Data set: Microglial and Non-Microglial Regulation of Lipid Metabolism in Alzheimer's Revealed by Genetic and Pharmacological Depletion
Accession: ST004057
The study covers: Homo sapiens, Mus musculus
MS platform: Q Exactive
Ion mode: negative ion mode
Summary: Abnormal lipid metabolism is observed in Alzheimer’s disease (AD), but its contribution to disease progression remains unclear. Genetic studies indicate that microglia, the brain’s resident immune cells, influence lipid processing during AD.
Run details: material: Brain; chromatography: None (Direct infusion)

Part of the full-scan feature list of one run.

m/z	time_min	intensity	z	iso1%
876.482	0.11	5.9e4	-	-
893.617	0.12	5.8e4	-	-
506.322	0.14	5.1e4	-	-
791.596	0.16	5.3e4	-	-
685.550	0.17	5.8e4	-	-
873.593	0.17	5.5e4	-	-
572.478	0.23	5.3e4	-	-
786.944	0.24	6.1e4	-	-
747.432	0.24	5.9e4	-	-
874.604	0.24	5.6e4	-	-
991.913	0.25	6.1e4	-	-
655.504	0.25	5.9e4	-	-
915.496	0.25	5.5e4	-	-
843.590	0.26	5.8e4	-	-
859.552	0.27	5.8e4	-	-
870.618	0.29	5.3e4	-	-
570.946	0.30	5.7e4	-	-
852.838	0.30	6.1e4	-	-
802.493	0.30	5.8e4	-	-
632.445	0.30	5.4e4	-	-
832.541	0.31	5.6e4	-	-
759.469	0.32	5.1e4	-	-
779.477	0.34	5.7e4	-	-
736.947	0.37	6.0e4	-	-
509.373	0.37	5.2e4	-	-
776.477	0.37	5.2e4	-	-
833.517	0.43	6.0e4	-	-
898.485	0.44	5.3e4	-	-
791.596	0.44	5.0e4	-	-
718.528	0.46	6.1e4	-	-
715.564	0.46	5.5e4	-	-
604.513	0.46	5.4e4	-	-
809.561	0.47	5.4e4	-	-
746.408	0.47	4.9e4	-	-
676.945	0.48	6.0e4	-	-
845.606	0.48	5.8e4	-	-
898.505	0.48	5.6e4	-	-
895.577	0.50	5.5e4	-	-
751.425	0.52	5.3e4	-	-
906.549	0.53	5.9e4	-	-
776.477	0.54	5.8e4	-	-
889.668	0.54	5.1e4	-	-
884.444	0.54	4.7e4	-	-
806.498	0.55	4.9e4	-	-
726.453	0.59	5.5e4	-	-
898.485	0.59	5.3e4	-	-
904.513	0.59	4.9e4	-	-
872.512	0.60	6.1e4	-	-
866.500	0.62	5.2e4	-	-
584.948	0.62	4.7e4	-	-
884.445	0.64	4.8e4	-	-
780.408	0.64	5.5e4	-	-
783.529	0.64	5.2e4	-	-
730.562	0.65	6.0e4	-	-
855.934	0.65	6.0e4	-	-
718.525	0.65	5.7e4	-	-
577.260	0.65	5.4e4	-	-
879.521	0.66	5.8e4	-	-
805.471	0.66	5.5e4	-	-
916.506	0.67	5.9e4	-	-
834.945	0.67	5.5e4	-	-
877.668	0.67	4.7e4	-	-
898.485	0.71	5.9e4	-	-
779.477	0.71	5.3e4	-	-
833.507	0.71	5.3e4	-	-
558.403	0.72	5.1e4	-	-
668.960	0.78	6.0e4	-	-
946.578	0.78	6.1e4	-	-
776.434	0.79	5.7e4	-	-
545.318	0.80	5.9e4	-	-
805.471	0.81	6.0e4	-	-
860.470	0.82	6.1e4	-	-
810.940	0.82	5.5e4	-	-
838.935	0.84	5.3e4	-	-
858.549	0.84	5.2e4	-	-
543.451	0.85	6.1e4	-	-
680.507	0.85	4.7e4	-	-
908.636	0.85	6.1e4	-	-
776.433	0.90	5.0e4	-	-
726.453	0.91	5.9e4	-	-
746.556	0.91	5.8e4	-	-
662.535	0.91	5.8e4	-	-
827.555	0.92	4.1e4	-	-
781.473	0.93	5.8e4	-	-
768.456	0.93	5.5e4	-	-
818.933	0.93	5.2e4	-	-
619.285	0.93	5.2e4	-	-
944.507	0.94	6.0e4	-	-
558.403	0.94	6.0e4	-	-
858.655	0.94	4.8e4	-	-
891.920	0.94	4.7e4	-	-
884.942	0.95	4.8e4	-	-
779.477	0.96	4.7e4	-	-
772.581	0.97	4.6e4	-	-
702.541	0.98	4.7e4	-	-
792.565	1.01	6.1e4	-	-
558.952	1.01	5.6e4	-	-
734.531	1.01	5.4e4	-	-
877.622	1.01	5.1e4	-	-
558.330	1.02	5.9e4	-	-
721.939	1.02	5.0e4	-	-
555.954	1.05	5.9e4	-	-
910.548	1.05	5.4e4	-	-
518.970	1.06	6.0e4	-	-
631.485	1.07	5.9e4	-	-
783.528	1.08	5.5e4	-	-
876.426	1.08	5.5e4	-	-
593.447	1.08	4.8e4	-	-
662.535	1.10	5.7e4	-	-
884.941	1.11	5.8e4	-	-
814.719	1.12	4.8e4	-	-
807.674	1.14	5.8e4	-	-
532.295	1.14	5.8e4	-	-
785.486	1.16	5.9e4	-	-
718.940	1.16	5.1e4	-	-
721.940	1.17	5.7e4	-	-
680.507	1.17	5.0e4	-	-
734.952	1.18	6.2e4	-	-
570.962	1.18	5.7e4	-	-
546.311	1.19	5.7e4	-	-
858.654	1.20	5.6e4	-	-
880.614	1.21	4.9e4	-	-
781.512	1.21	4.9e4	-	-
718.530	1.23	5.8e4	-	-
558.329	1.23	4.9e4	-	-
689.482	1.24	5.0e4	-	-
946.577	1.25	5.7e4	-	-
752.556	1.26	5.9e4	-	-
895.483	1.26	5.9e4	-	-
918.830	1.26	5.9e4	-	-
898.484	1.26	5.8e4	-	-
754.494	1.27	6.1e4	-	-
776.433	1.27	6.0e4	-	-
845.606	1.27	6.0e4	-	-
888.502	1.27	5.7e4	-	-
910.934	1.31	6.1e4	-	-
884.941	1.31	6.1e4	-	-
821.465	1.31	5.5e4	-	-
518.970	1.32	5.7e4	-	-
754.549	1.33	5.3e4	-	-
858.654	1.34	5.5e4	-	-
918.830	1.35	5.7e4	-	-
546.311	1.35	5.5e4	-	-
830.482	1.39	5.5e4	-	-
754.493	1.40	5.6e4	-	-
776.433	1.40	5.0e4	-	-
903.601	1.40	6.1e4	-	-
833.516	1.40	5.0e4	-	-
558.403	1.41	6.1e4	-	-
680.507	1.44	5.0e4	-	-
718.957	1.46	5.7e4	-	-
618.963	1.46	5.6e4	-	-
802.955	1.46	5.5e4	-	-
818.950	1.46	5.5e4	-	-
680.571	1.46	5.2e4	-	-
801.481	1.47	5.4e4	-	-
772.581	1.48	5.4e4	-	-
691.941	1.48	5.4e4	-	-
672.878	1.50	5.6e4	-	-
921.846	1.50	5.2e4	-	-
620.959	1.50	4.9e4	-	-
781.473	1.53	5.6e4	-	-
836.940	1.53	5.3e4	-	-
619.285	1.53	5.8e4	-	-
800.562	1.53	5.7e4	-	-
946.577	1.53	4.7e4	-	-
847.502	1.53	4.6e4	-	-
532.296	1.54	6.0e4	-	-
818.579	1.54	6.0e4	-	-
718.957	1.54	5.9e4	-	-
810.941	1.54	5.0e4	-	-
525.957	1.54	4.9e4	-	-
814.719	1.55	5.8e4	-	-
570.962	1.55	5.8e4	-	-
680.507	1.56	5.7e4	-	-
884.942	1.56	5.1e4	-	-
567.947	1.59	5.2e4	-	-
572.478	1.60	5.4e4	-	-
841.925	1.63	5.2e4	-	-
871.928	1.65	5.6e4	-	-
619.285	1.65	5.5e4	-	-
902.949	1.65	5.1e4	-	-
602.952	1.65	5.1e4	-	-
721.939	1.65	5.0e4	-	-
910.548	1.67	6.1e4	-	-
558.403	1.67	6.1e4	-	-
570.962	1.67	5.6e4	-	-
834.575	1.67	5.5e4	-	-
872.516	1.67	5.2e4	-	-
800.562	1.67	4.9e4	-	-
754.512	1.67	6.2e4	-	-
591.948	1.67	5.9e4	-	-
520.965	1.68	6.2e4	-	-
631.485	1.68	6.0e4	-	-
851.493	1.69	5.8e4	-	-
641.945	1.72	5.5e4	-	-
702.945	1.75	5.9e4	-	-
781.512	1.76	5.2e4	-	-
858.654	1.77	6.0e4	-	-
895.577	1.77	6.0e4	-	-
884.941	1.77	6.0e4	-	-
781.473	1.77	5.9e4	-	-
620.959	1.77	5.8e4	-	-
618.963	1.77	5.8e4	-	-
984.936	1.77	5.6e4	-	-
593.448	1.77	5.5e4	-	-
847.502	1.77	4.5e4	-	-
726.453	1.80	5.7e4	-	-
916.506	1.80	5.2e4	-	-
877.622	1.80	5.1e4	-	-
855.520	1.81	5.9e4	-	-
845.543	1.81	5.3e4	-	-
747.432	1.82	5.0e4	-	-
718.957	1.83	5.8e4	-	-
518.970	1.83	4.6e4	-	-
841.926	1.84	6.0e4	-	-
754.512	1.84	5.0e4	-	-
618.963	1.87	5.7e4	-	-
770.565	1.90	4.8e4	-	-
670.956	1.90	3.9e4	-	-
845.606	1.91	5.6e4	-	-
880.608	1.92	5.7e4	-	-
532.296	1.92	4.9e4	-	-
895.483	1.92	4.9e4	-	-
726.453	1.92	4.8e4	-	-
814.719	1.92	4.7e4	-	-
545.318	1.92	4.4e4	-	-
830.624	1.93	4.9e4	-	-
870.618	1.93	4.4e4	-	-
621.286	1.94	5.2e4	-	-
708.935	1.96	4.9e4	-	-
750.933	1.96	4.8e4	-	-
834.568	1.96	4.7e4	-	-
662.535	1.97	5.9e4	-	-
779.477	1.97	5.2e4	-	-
566.951	1.97	4.4e4	-	-
604.513	1.97	4.1e4	-	-
859.929	1.98	6.0e4	-	-
631.484	1.98	5.6e4	-	-
781.473	1.98	5.5e4	-	-
810.940	1.98	5.2e4	-	-
534.952	1.99	5.8e4	-	-
884.941	1.99	5.5e4	-	-
754.512	1.99	5.1e4	-	-
871.929	1.99	5.0e4	-	-
689.481	2.00	5.2e4	-	-
754.494	2.01	5.4e4	-	-
598.429	2.03	6.0e4	-	-
558.330	2.03	6.0e4	-	-
744.411	2.03	5.6e4	-	-
726.453	2.03	5.0e4	-	-
634.945	2.04	5.9e4	-	-
801.480	2.05	6.0e4	-	-
726.436	2.06	5.1e4	-	-
582.434	2.07	5.5e4	-	-
850.567	2.07	4.8e4	-	-
662.535	2.08	6.0e4	-	-
619.285	2.08	5.1e4	-	-
969.943	2.09	6.0e4	-	-
721.499	2.09	5.5e4	-	-
579.445	2.10	5.1e4	-	-
884.444	2.11	5.5e4	-	-
555.954	2.11	5.4e4	-	-
769.499	2.11	5.3e4	-	-
908.636	2.11	4.9e4	-	-
859.622	2.12	6.0e4	-	-
631.485	2.12	5.8e4	-	-
821.465	2.12	5.3e4	-	-
818.950	2.12	5.3e4	-	-
593.447	2.13	5.7e4	-	-
524.296	2.13	5.2e4	-	-
851.493	2.13	5.0e4	-	-
802.938	2.13	5.0e4	-	-
520.965	2.14	5.7e4	-	-
869.950	2.14	4.9e4	-	-
856.533	2.14	4.7e4	-	-
818.933	2.15	5.9e4	-	-
680.507	2.15	5.5e4	-	-
744.411	2.17	6.0e4	-	-
783.528	2.17	5.2e4	-	-
582.434	2.17	4.5e4	-	-
525.957	2.20	5.3e4	-	-
726.436	2.21	5.5e4	-	-
575.944	2.21	5.4e4	-	-
746.557	2.22	4.8e4	-	-
781.512	2.22	5.0e4	-	-
721.500	2.23	6.1e4	-	-
877.622	2.26	5.8e4	-	-
621.286	2.26	5.6e4	-	-
572.478	2.26	5.1e4	-	-
971.921	2.27	6.0e4	-	-
830.624	2.28	4.6e4	-	-
593.447	2.29	5.9e4	-	-
520.965	2.29	5.5e4	-	-
834.570	2.29	5.3e4	-	-
834.575	2.29	4.8e4	-	-
772.581	2.29	4.8e4	-	-
718.957	2.29	6.0e4	-	-
508.956	2.29	5.7e4	-	-
524.296	2.29	5.4e4	-	-
618.963	2.30	5.4e4	-	-
903.601	2.30	5.0e4	-	-
546.311	2.32	5.0e4	-	-
702.962	2.33	5.1e4	-	-
818.950	2.34	5.4e4	-	-
809.562	2.34	5.1e4	-	-
893.617	2.34	4.4e4	-	-
910.548	2.35	6.0e4	-	-
859.928	2.35	5.6e4	-	-
800.562	2.35	4.8e4	-	-
767.934	2.35	6.1e4	-	-
902.950	2.35	5.4e4	-	-
805.471	2.35	5.1e4	-	-
871.928	2.35	5.0e4	-	-
582.434	2.36	5.7e4	-	-
944.507	2.36	5.7e4	-	-
619.285	2.36	5.1e4	-	-
768.456	2.37	6.0e4	-	-
903.601	2.37	6.0e4	-	-
708.938	2.39	5.6e4	-	-
566.951	2.40	6.1e4	-	-
744.411	2.41	5.4e4	-	-
895.484	2.43	5.8e4	-	-
781.473	2.43	4.9e4	-	-
809.588	2.43	4.8e4	-	-
621.286	2.45	5.9e4	-	-
730.562	2.46	6.1e4	-	-
814.719	2.46	5.5e4	-	-
921.845	2.47	5.7e4	-	-
754.512	2.47	5.4e4	-	-
869.949	2.47	5.4e4	-	-
508.955	2.48	6.1e4	-	-
878.519	2.48	6.0e4	-	-
838.936	2.48	5.9e4	-	-
781.512	2.48	5.8e4	-	-
567.947	2.49	5.7e4	-	-
845.606	2.49	4.6e4	-	-
872.516	2.50	6.0e4	-	-
821.466	2.50	6.0e4	-	-
880.606	2.50	5.8e4	-	-
910.549	2.50	5.4e4	-	-
734.531	2.50	5.2e4	-	-
802.938	2.52	5.9e4	-	-
851.493	2.54	6.0e4	-	-
805.471	2.54	4.8e4	-	-
785.486	2.54	4.5e4	-	-
818.579	2.56	5.2e4	-	-
555.954	2.57	5.3e4	-	-
893.617	2.57	5.0e4	-	-
884.942	2.58	6.0e4	-	-
770.566	2.58	5.2e4	-	-
838.536	2.59	5.8e4	-	-
903.602	2.59	5.8e4	-	-
784.949	2.59	4.9e4	-	-
579.445	2.59	4.7e4	-	-
631.485	2.60	5.6e4	-	-
744.411	2.61	6.1e4	-	-
984.935	2.62	5.4e4	-	-
572.478	2.62	5.1e4	-	-
916.506	2.63	5.2e4	-	-
821.465	2.63	4.7e4	-	-
830.624	2.64	6.1e4	-	-
800.562	2.64	5.4e4	-	-
921.845	2.64	4.9e4	-	-
768.455	2.65	5.8e4	-	-
545.318	2.65	5.4e4	-	-
518.970	2.65	5.0e4	-	-
869.949	2.66	5.3e4	-	-
834.570	2.67	5.4e4	-	-
834.574	2.67	5.2e4	-	-
802.938	2.68	5.2e4	-	-
805.471	2.70	5.5e4	-	-
841.926	2.70	5.8e4	-	-
944.506	2.71	5.8e4	-	-
524.296	2.72	5.9e4	-	-
836.940	2.72	5.7e4	-	-
814.718	2.72	5.6e4	-	-
838.935	2.74	6.0e4	-	-
830.624	2.75	6.1e4	-	-
754.493	2.75	6.1e4	-	-
702.945	2.75	5.4e4	-	-
620.959	2.76	6.2e4	-	-
705.944	2.76	5.5e4	-	-
810.940	2.76	5.4e4	-	-
572.478	2.76	5.7e4	-	-
631.485	2.77	5.5e4	-	-
702.541	2.77	5.2e4	-	-
843.431	2.78	5.0e4	-	-
902.949	2.79	5.2e4	-	-
583.428	2.80	6.1e4	-	-
802.938	2.80	5.6e4	-	-
843.626	2.80	5.2e4	-	-
874.486	2.81	6.1e4	-	-
878.519	2.81	5.8e4	-	-
785.486	2.82	5.8e4	-	-
662.535	2.82	5.5e4	-	-
908.637	2.83	5.9e4	-	-
769.498	2.83	5.0e4	-	-
620.959	2.85	6.1e4	3	86
903.601	2.85	6.1e4	-	-
